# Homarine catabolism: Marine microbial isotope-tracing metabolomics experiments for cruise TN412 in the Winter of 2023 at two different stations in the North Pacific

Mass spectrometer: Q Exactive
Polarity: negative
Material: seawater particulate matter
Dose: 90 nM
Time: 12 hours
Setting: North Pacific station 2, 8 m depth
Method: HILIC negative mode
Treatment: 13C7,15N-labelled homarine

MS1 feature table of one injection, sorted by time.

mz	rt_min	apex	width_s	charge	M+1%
162.959	22.59	7.0e4	9	-	-
244.904	22.59	4.6e4	20	-	-
118.941	22.59	4.6e4	9	-	-
253.903	22.60	7.8e4	21	-	-
137.071	22.60	4.1e4	21	-	-
232.084	22.65	4.9e4	11	-	-
220.916	22.68	4.5e4	22	-	-
61.017	22.70	3.6e5	10	-	-
61.036	22.73	6.4e4	71	-	-
123.067	22.74	4.1e4	18	-	-
241.895	22.76	4.4e4	6	-	-
213.074	22.79	1.3e5	6	-	-
283.880	22.79	4.3e4	20	-	-
245.914	22.81	4.7e4	8	-	-
214.081	22.84	1.3e5	124	-	-
96.968	22.84	8.7e4	4	-	-
61.017	22.85	1.7e5	10	-	-
230.105	22.85	5.3e4	42	-	-
108.027	22.85	4.8e4	8	-	-
61.002	22.87	2.4e5	8	-	-
146.046	22.87	5.7e4	11	-	-
69.016	22.87	4.7e4	16	-	-
64.018	22.87	4.3e4	17	-	-
117.928	22.87	4.2e4	63	-	-
100.984	22.90	1.7e5	49	-	-
117.020	22.90	1.1e5	13	-	-
118.941	22.90	5.3e4	8	-	-
122.966	22.91	8.5e4	18	-	-
107.037	22.91	7.2e4	21	-	-
148.062	22.91	5.2e4	33	-	-
233.906	22.95	5.2e4	8	-	-
61.017	22.98	3.3e5	15	-	-
96.008	22.98	2.4e5	26	-	-
146.054	22.98	5.7e4	69	-	-
168.077	22.98	5.6e4	26	-	-
133.984	23.02	7.8e4	34	-	-
208.950	23.02	6.2e4	39	-	-
241.895	23.02	5.3e4	7	-	-
61.017	23.05	2.1e5	7	-	-
191.975	23.05	4.1e4	31	-	-
76.990	23.09	2.0e5	102	-	-
162.041	23.10	4.6e4	8	-	-
124.022	23.10	4.5e4	15	-	-
304.887	23.16	5.9e4	8	-	-
117.020	23.18	1.4e5	13	-	-
123.038	23.18	8.1e4	9	-	-
178.073	23.18	5.4e4	20	-	-
258.100	23.18	4.6e4	7	-	-
96.969	23.20	1.4e5	80	-	-
142.040	23.20	1.1e5	16	-	-
157.011	23.20	4.6e4	18	-	-
123.067	23.20	4.2e4	13	-	-
61.002	23.21	1.7e5	7	-	-
184.062	23.21	8.9e4	46	-	-
149.962	23.21	6.5e4	45	-	-
166.025	23.21	5.1e4	30	-	-
119.043	23.21	4.9e4	17	-	-
99.027	23.21	4.6e4	11	-	-
121.059	23.21	4.2e4	22	-	-
134.981	23.23	1.0e5	78	-	-
115.029	23.23	9.4e4	28	-	-
199.062	23.23	9.2e4	33	-	-
207.088	23.23	8.2e4	47	-	-
146.046	23.23	6.0e4	13	-	-
83.032	23.23	5.9e4	21	-	-
148.062	23.23	5.5e4	22	-	-
174.041	23.23	5.4e4	21	-	-
223.083	23.23	5.3e4	6	-	-
170.046	23.23	5.2e4	16	-	-
131.043	23.23	5.0e4	6	-	-
80.000	23.23	4.9e4	12	-	-
165.066	23.23	4.8e4	16	-	-
122.043	23.23	4.8e4	15	-	-
241.084	23.23	4.6e4	16	-	-
198.956	23.23	4.5e4	8	-	-
250.894	23.23	4.2e4	8	-	-
222.930	23.24	1.3e5	36	-	-
190.974	23.24	1.1e5	34	-	-
120.019	23.26	2.2e5	14	-	-
97.003	23.26	1.3e5	22	-	-
147.056	23.26	7.4e4	48	-	-
103.029	23.26	6.0e4	38	-	-
164.057	23.26	5.7e4	13	-	-
206.068	23.26	5.3e4	46	-	-
176.065	23.26	4.6e4	19	-	-
119.048	23.26	4.6e4	48	-	-
132.983	23.27	3.6e5	204	-	-
133.984	23.27	9.5e4	23	-	-
272.924	23.27	8.5e4	12	-	-
174.940	23.27	7.4e4	67	-	-
153.041	23.27	4.6e4	13	-	-
64.018	23.27	4.6e4	11	-	-
148.961	23.29	4.3e5	302	-	-
61.017	23.29	2.7e5	6	-	-
206.952	23.29	1.9e5	42	-	-
262.902	23.29	5.9e4	6	-	-
220.916	23.29	5.4e4	7	-	-
283.880	23.29	5.2e4	46	-	-
61.017	23.32	2.2e5	4	-	-
83.000	23.32	5.4e4	23	-	-
